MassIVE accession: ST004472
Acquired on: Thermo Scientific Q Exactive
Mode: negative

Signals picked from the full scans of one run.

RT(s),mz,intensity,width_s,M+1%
865,508.886,5.3e4,11,-
865,648.855,4.5e4,8,-
865,356.941,4.3e4,7,-
867,450.921,4.4e5,11,12
867,216.028,3.7e5,21,-
867,490.856,3.0e5,11,9
867,394.859,2.0e5,16,-
867,354.924,1.9e5,14,-
867,374.949,1.8e5,14,-
867,506.887,1.7e5,11,-
867,550.877,1.5e5,10,-
867,588.833,1.1e5,11,-
867,290.934,1.0e5,18,-
867,159.965,8.6e4,34,-
867,238.859,8.1e4,31,-
867,116.978,7.2e4,23,-
867,590.812,6.2e4,13,-
867,454.899,5.9e4,13,-
867,590.831,5.4e4,11,-
867,139.975,5.3e4,28,-
867,160.001,5.2e4,30,-
867,494.834,5.1e4,13,-
868,452.901,2.3e5,11,-
868,492.836,1.2e5,14,-
868,160.968,9.9e4,21,-
868,143.970,9.4e4,17,-
868,216.994,8.0e4,30,-
868,388.911,7.6e4,16,-
868,336.836,7.2e4,27,-
868,396.857,6.7e4,16,-
868,298.880,5.8e4,17,-
868,396.838,5.7e4,23,-
868,686.811,5.5e4,11,-
868,139.994,5.2e4,23,-
868,454.880,4.9e4,11,-
868,592.792,4.7e4,13,-
868,356.922,4.6e4,13,-
868,391.153,4.5e4,18,-
868,376.928,4.5e4,20,-
870,192.957,3.0e5,26,-
870,336.971,7.3e4,16,-
870,328.890,6.7e4,17,-
870,158.058,6.7e4,8,-
870,392.937,4.6e4,14,-
871,120.012,7.1e4,38,-
871,230.913,5.9e4,21,-
872,241.012,1.7e5,37,-
872,121.014,5.0e4,31,-
874,240.020,1.3e5,36,-
874,157.014,4.8e4,18,-
878,156.928,4.7e5,11,-
878,204.986,1.9e5,36,-
878,116.959,1.6e5,33,-
878,336.817,4.5e4,33,-
881,160.949,2.9e5,33,-
882,117.955,5.0e4,30,-
884,156.928,3.3e5,10,-
884,106.041,6.0e4,20,-
884,161.944,5.8e4,21,-
887,162.939,2.0e5,16,-
887,141.071,7.0e4,7,-
887,145.098,4.8e4,109,-
888,95.980,1.2e5,53,-
888,220.887,1.0e5,9,-
888,96.969,7.5e4,54,-
888,96.977,7.0e4,27,-
888,318.864,6.7e4,9,-
890,136.891,2.3e5,17,-
890,76.970,1.8e5,33,-
890,189.013,1.2e5,10,-
890,278.929,1.2e5,9,-
890,236.918,9.5e4,7,-
890,135.895,7.6e4,17,-
890,302.890,6.1e4,6,-
890,188.905,6.0e4,20,-
891,204.913,7.7e4,6,-
891,203.028,7.4e4,11,-
891,270.003,6.9e4,18,-
891,360.932,4.7e4,7,-
891,294.960,4.5e4,9,-
892,196.983,2.5e5,10,-
892,220.944,2.0e5,7,-
892,100.985,1.5e5,10,-
892,144.975,1.1e5,8,-
892,286.916,7.8e4,6,-
892,336.971,7.0e4,7,-
892,368.919,4.9e4,7,-
894,176.983,3.9e5,12,-
894,101.981,2.7e5,6,-
894,99.926,2.5e5,7,-
894,313.171,2.4e5,11,-
894,114.934,2.1e5,6,-
894,270.942,1.7e5,8,-
894,159.939,1.6e5,6,-
894,302.947,1.5e5,8,-
894,195.906,1.4e5,7,-
894,118.927,1.3e5,4,-
894,162.960,7.9e4,6,-
894,310.934,6.8e4,7,-
894,192.911,5.7e4,9,-
894,272.883,4.6e4,7,-
894,188.939,4.5e4,6,-
895,344.958,3.5e5,10,-
895,140.997,2.6e5,13,-
895,232.979,2.4e5,4,-
895,278.000,1.7e5,4,-
895,173.957,1.4e5,4,-
895,232.924,1.3e5,4,-
895,466.953,1.3e5,8,-
895,299.006,9.2e4,10,-
895,293.999,7.8e4,4,-
895,384.950,7.7e4,8,-
895,362.987,6.8e4,7,-
895,156.028,6.4e4,8,-
895,300.991,6.3e4,7,-
897,224.165,4.5e5,9,13
897,426.961,3.5e5,9,-
897,352.945,2.3e5,8,-
897,434.948,2.1e5,9,-
897,235.181,1.5e5,8,-
897,258.986,1.2e5,9,-
897,257.015,6.7e4,4,-
897,412.966,4.6e4,6,-
898,166.983,4.5e5,8,-
898,508.963,2.6e5,10,-
898,343.001,2.3e5,11,-
898,516.951,2.3e5,9,-
898,227.004,1.8e5,6,-
898,236.065,1.8e5,6,-
898,352.212,1.8e5,9,-
898,524.995,1.6e5,10,-
898,181.086,1.5e5,7,-
898,156.001,1.4e5,140,-
898,198.074,1.1e5,17,-
898,395.174,1.1e5,7,-
898,268.041,8.9e4,12,-
898,155.027,8.9e4,48,-
898,248.996,8.3e4,10,-
898,340.990,8.1e4,10,-
898,141.064,7.3e4,6,-
898,630.959,6.8e4,7,-
898,143.075,6.0e4,8,-
899,200.054,4.6e5,12,-
899,442.992,4.5e5,9,8
899,186.038,4.5e5,8,-
899,180.037,4.0e5,6,-
899,598.954,3.7e5,9,-
899,197.048,3.4e5,5,-
899,672.969,2.2e5,11,-
899,137.027,1.8e5,6,-
899,720.950,1.5e5,9,-
899,375.178,1.4e5,10,-
899,463.969,1.4e5,5,-
899,639.955,1.3e5,5,-
899,212.090,1.1e5,8,-
899,215.015,1.1e5,5,-
899,283.028,1.1e5,9,-
899,350.044,9.4e4,12,-
899,244.130,9.1e4,6,-
899,113.993,9.0e4,8,-
899,411.983,4.3e4,7,-
901,390.000,2.2e5,5,-
901,565.968,1.8e5,4,-
901,425.004,1.7e5,8,-
901,265.074,1.5e5,7,-
901,282.057,1.5e5,5,-
901,404.998,1.4e5,10,-
901,307.998,1.2e5,5,-
901,494.969,1.1e5,9,-
901,650.013,9.9e4,7,-
901,201.020,2.6e5,9,-
901,590.967,2.1e5,13,-
901,98.975,1.4e5,17,-
901,292.011,1.1e5,8,-
901,582.979,1.1e5,3,-
901,140.009,1.0e5,9,-
901,786.922,8.8e4,8,-
901,266.112,5.6e4,8,-
901,623.981,5.3e4,6,-
901,97.026,4.6e4,4,-
902,504.970,2.1e5,7,-
902,82.003,1.4e5,5,-
902,554.991,1.3e5,4,-
902,836.976,1.3e5,7,-
903,731.011,3.1e5,13,-
903,740.978,2.8e5,12,-
903,606.969,2.4e5,9,-
903,802.952,2.3e5,5,-
903,884.955,2.1e5,3,-
903,331.000,1.7e5,4,-
903,267.090,1.2e5,10,-
903,526.987,1.1e5,3,-
903,141.195,1.1e5,9,-
903,712.962,5.5e4,6,-
903,545.971,4.2e5,10,-
903,721.958,2.5e5,2,-
903,688.972,2.4e5,5,-
903,471.008,2.1e5,11,-
903,647.971,1.8e5,6,-
903,754.973,1.8e5,8,-
